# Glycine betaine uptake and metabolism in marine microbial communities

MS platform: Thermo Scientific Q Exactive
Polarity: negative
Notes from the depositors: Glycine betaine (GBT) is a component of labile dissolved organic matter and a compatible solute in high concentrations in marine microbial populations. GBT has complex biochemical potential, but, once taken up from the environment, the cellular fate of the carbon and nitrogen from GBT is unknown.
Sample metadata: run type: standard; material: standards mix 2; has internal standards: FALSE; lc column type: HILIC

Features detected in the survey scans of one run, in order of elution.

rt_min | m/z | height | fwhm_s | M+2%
4.60 | 92.024 | 9.6e5 | 6 | -
4.60 | 145.051 | 9.4e5 | 6 | -
4.60 | 132.056 | 8.9e5 | 6 | -
4.60 | 120.056 | 6.7e5 | 6 | -
4.60 | 82.029 | 6.4e5 | 4 | -
4.60 | 68.013 | 6.3e5 | 6 | -
4.60 | 105.045 | 5.7e5 | 6 | -
4.60 | 148.051 | 5.6e5 | 6 | -
4.60 | 136.051 | 5.6e5 | 6 | -
4.60 | 111.055 | 5.4e5 | 6 | -
4.60 | 121.051 | 5.2e5 | 6 | -
4.60 | 81.045 | 5.0e5 | 6 | -
4.60 | 124.051 | 4.9e5 | 6 | -
4.60 | 131.035 | 4.5e5 | 7 | -
4.60 | 134.035 | 4.3e5 | 6 | -
4.60 | 150.066 | 4.3e5 | 7 | -
4.60 | 110.035 | 4.3e5 | 6 | -
4.60 | 123.055 | 4.2e5 | 7 | -
4.60 | 171.067 | 4.0e5 | 15 | -
4.60 | 130.040 | 3.9e5 | 6 | -
4.60 | 99.019 | 3.9e5 | 6 | -
4.60 | 186.078 | 3.7e5 | 6 | -
4.60 | 107.024 | 3.7e5 | 17 | -
4.60 | 147.067 | 3.3e5 | 6 | -
4.60 | 95.024 | 3.3e5 | 6 | -
4.60 | 118.040 | 3.3e5 | 6 | -
4.60 | 173.083 | 3.0e5 | 6 | -
4.60 | 157.051 | 2.8e5 | 15 | -
4.60 | 175.062 | 2.6e5 | 4 | -
4.60 | 134.071 | 2.4e5 | 5 | -
4.60 | 135.067 | 2.1e5 | 21 | -
4.60 | 114.019 | 1.9e5 | 29 | -
4.60 | 146.071 | 1.8e5 | 5 | -
4.60 | 239.140 | 1.6e5 | 22 | -
4.60 | 121.040 | 1.4e5 | 5 | -
4.60 | 188.093 | 9.5e4 | 8 | -
4.60 | 239.107 | 9.2e4 | 11 | -
4.63 | 174.078 | 9.8e4 | 5 | -
4.64 | 163.062 | 4.5e5 | 8 | -
4.64 | 162.067 | 2.1e5 | 4 | -
4.64 | 92.049 | 1.4e5 | 20 | -
4.66 | 189.077 | 1.3e5 | 10 | -
4.66 | 198.078 | 1.3e5 | 5 | -
4.67 | 144.056 | 1.7e5 | 10 | -
4.67 | 138.019 | 1.1e5 | 20 | -
4.69 | 61.004 | 3.6e5 | 16 | -
4.69 | 80.916 | 1.2e5 | 6 | -
4.75 | 132.056 | 5.7e5 | 6 | -
4.75 | 138.066 | 2.1e5 | 15 | -
4.75 | 80.011 | 1.4e5 | 54 | -
4.75 | 87.019 | 1.2e5 | 7 | -
4.77 | 194.905 | 3.3e5 | 44 | -
4.77 | 131.070 | 3.0e5 | 55 | -
4.77 | 136.034 | 2.1e5 | 21 | -
4.78 | 214.080 | 2.4e5 | 24 | -
4.78 | 95.983 | 2.3e5 | 33 | -
4.78 | 239.113 | 9.7e4 | 20 | -
4.80 | 208.061 | 8.4e4 | 9 | -
4.85 | 91.029 | 9.2e5 | 8 | -
4.85 | 130.040 | 7.8e5 | 5 | -
4.85 | 120.056 | 7.7e5 | 4 | -
4.85 | 121.051 | 6.5e5 | 7 | -
4.85 | 171.067 | 6.5e5 | 4 | -
4.85 | 105.045 | 6.2e5 | 4 | -
4.85 | 145.051 | 6.1e5 | 9 | -
4.85 | 133.051 | 5.2e5 | 5 | -
4.85 | 159.066 | 4.3e5 | 5 | -
4.85 | 147.067 | 4.1e5 | 8 | -
4.85 | 118.040 | 3.8e5 | 5 | -
4.85 | 173.082 | 2.0e5 | 12 | -
4.85 | 96.056 | 1.3e5 | 6 | -
4.86 | 143.070 | 2.4e5 | 16 | -
4.86 | 92.049 | 1.2e5 | 14 | -
4.88 | 325.185 | 1.3e5 | 44 | -
4.89 | 183.974 | 7.6e5 | 28 | -
4.91 | 60.870 | 6.6e5 | 5 | -
4.91 | 96.959 | 2.2e5 | 36 | -
4.91 | 134.894 | 1.2e5 | 9 | -
4.91 | 99.925 | 1.1e5 | 6 | -
4.94 | 187.061 | 4.0e5 | 55 | -
4.94 | 284.268 | 3.5e5 | 171 | -
4.94 | 79.956 | 1.3e5 | 10 | -
4.96 | 214.081 | 2.6e5 | 6 | -
4.96 | 74.990 | 2.1e5 | 15 | -
4.97 | 99.008 | 1.4e5 | 9 | -
4.99 | 112.985 | 1.3e5 | 35 | -
5.00 | 157.012 | 8.7e4 | 7 | -
5.02 | 78.918 | 1.4e5 | 8 | -
5.03 | 239.113 | 1.1e5 | 7 | -
5.05 | 121.051 | 8.6e5 | 4 | -
5.05 | 133.051 | 7.5e5 | 4 | -
5.05 | 130.040 | 7.2e5 | 4 | -
5.05 | 120.056 | 7.0e5 | 4 | -
5.05 | 105.045 | 6.9e5 | 5 | -
5.05 | 136.051 | 6.8e5 | 5 | -
5.05 | 157.051 | 6.5e5 | 3 | -
5.05 | 159.066 | 6.3e5 | 5 | -
5.05 | 148.051 | 5.4e5 | 5 | -
5.05 | 171.067 | 5.4e5 | 4 | -
5.05 | 134.035 | 5.3e5 | 4 | -
5.05 | 118.040 | 5.1e5 | 4 | -
5.05 | 81.045 | 5.1e5 | 5 | -
5.05 | 186.078 | 5.1e5 | 4 | -
5.05 | 123.055 | 4.8e5 | 5 | -
5.05 | 144.056 | 3.1e5 | 9 | -
5.05 | 162.067 | 2.7e5 | 7 | -
5.05 | 125.035 | 2.1e5 | 8 | -
5.05 | 102.055 | 1.8e5 | 55 | -
5.05 | 138.019 | 1.3e5 | 13 | -
5.07 | 117.055 | 3.7e5 | 57 | -
5.07 | 137.940 | 1.9e5 | 103 | -
5.07 | 141.000 | 1.1e5 | 13 | -
5.07 | 100.003 | 1.0e5 | 4 | -
5.07 | 146.024 | 9.9e4 | 17 | -
5.11 | 104.042 | 3.1e5 | 47 | -
5.13 | 95.979 | 2.7e5 | 61 | -
5.16 | 114.935 | 6.4e5 | 36 | -
5.16 | 213.073 | 1.8e5 | 9 | -
5.16 | 92.049 | 9.5e4 | 4 | -
5.19 | 76.969 | 4.9e5 | 306 | -
5.20 | 89.023 | 9.4e5 | 47 | -
5.20 | 101.042 | 1.6e5 | 20 | -
5.22 | 61.017 | 7.9e5 | 11 | -
5.22 | 61.027 | 3.6e5 | 43 | -
5.22 | 350.072 | 2.3e5 | 26 | -
5.22 | 114.019 | 2.0e5 | 8 | -
5.22 | 100.970 | 1.3e5 | 6 | -
5.23 | 95.024 | 1.2e5 | 6 | -
5.25 | 150.066 | 3.4e5 | 17 | -
5.25 | 60.978 | 1.8e5 | 11 | -
5.25 | 96.976 | 1.8e5 | 42 | -
5.25 | 110.035 | 1.7e5 | 8 | -
5.25 | 96.056 | 1.6e5 | 20 | -
5.25 | 175.062 | 1.4e5 | 7 | -
5.25 | 123.901 | 8.2e4 | 7 | -
5.26 | 135.050 | 9.1e5 | 29 | -
5.26 | 328.064 | 2.2e5 | 26 | -
5.28 | 132.056 | 9.7e5 | 6 | -
5.28 | 288.072 | 5.0e5 | 28 | -
5.28 | 171.067 | 3.9e5 | 4 | -
5.28 | 107.024 | 1.9e5 | 25 | -
5.28 | 239.140 | 1.6e5 | 16 | -
5.28 | 437.087 | 1.2e5 | 5 | -
5.31 | 114.935 | 6.2e5 | 9 | -
5.31 | 533.186 | 5.8e5 | 19 | -
5.31 | 555.169 | 9.1e4 | 5 | -
5.32 | 302.066 | 4.2e5 | 15 | -
5.32 | 395.132 | 1.8e5 | 25 | -
5.32 | 123.027 | 1.3e5 | 10 | -
5.32 | 346.016 | 1.1e5 | 5 | -
5.34 | 329.086 | 4.7e5 | 30 | -
5.34 | 99.925 | 1.2e5 | 10 | -
5.36 | 60.957 | 3.1e5 | 24 | -
5.36 | 152.001 | 1.2e5 | 17 | -
5.39 | 61.004 | 2.1e5 | 20 | -
5.39 | 61.010 | 2.0e5 | 17 | -
5.39 | 93.008 | 1.3e5 | 7 | -
5.39 | 103.029 | 1.1e5 | 5 | -
5.40 | 61.002 | 8.7e5 | 4 | -
5.40 | 132.056 | 8.1e5 | 5 | -
5.40 | 91.029 | 7.9e5 | 9 | -
5.40 | 92.024 | 5.0e5 | 7 | -
5.40 | 100.039 | 4.5e5 | 20 | -
5.40 | 131.035 | 3.5e5 | 7 | -
5.40 | 136.051 | 3.3e5 | 7 | -
5.40 | 159.067 | 3.0e5 | 6 | -
5.40 | 118.040 | 3.0e5 | 6 | -
5.40 | 124.051 | 2.7e5 | 7 | -
5.40 | 186.078 | 2.4e5 | 8 | -
5.40 | 147.067 | 2.2e5 | 15 | -
5.40 | 95.024 | 2.1e5 | 19 | -
5.40 | 135.067 | 1.5e5 | 7 | -
5.40 | 92.049 | 1.5e5 | 27 | -
5.42 | 135.043 | 3.2e5 | 24 | -
5.42 | 113.034 | 9.1e4 | 8 | -
5.43 | 125.035 | 1.2e5 | 16 | -
5.45 | 94.029 | 1.8e5 | 21 | -
5.45 | 162.066 | 1.5e5 | 7 | -
5.45 | 101.076 | 1.4e5 | 9 | -
5.45 | 534.189 | 1.3e5 | 9 | -
5.48 | 72.008 | 1.2e5 | 13 | -
5.49 | 227.909 | 2.2e5 | 9 | -
5.51 | 100.970 | 1.2e5 | 12 | -
5.54 | 100.003 | 1.5e5 | 28 | -
5.54 | 336.328 | 1.4e5 | 13 | -
5.55 | 82.040 | 8.8e5 | 15 | -
5.55 | 65.013 | 5.4e5 | 7 | -
5.55 | 123.055 | 3.7e5 | 5 | -
5.55 | 111.055 | 3.1e5 | 10 | -
5.55 | 134.035 | 2.9e5 | 7 | -
5.55 | 110.035 | 2.3e5 | 15 | -
5.55 | 114.019 | 2.0e5 | 16 | -
5.55 | 189.078 | 1.2e5 | 7 | -
5.57 | 256.236 | 3.8e5 | 83 | -
5.57 | 210.059 | 2.5e5 | 19 | -
5.57 | 239.140 | 1.1e5 | 5 | -
5.59 | 101.042 | 2.3e5 | 23 | -
5.60 | 60.967 | 7.1e5 | 14 | -
5.60 | 61.006 | 2.0e5 | 8 | -
5.60 | 149.046 | 1.3e5 | 8 | -
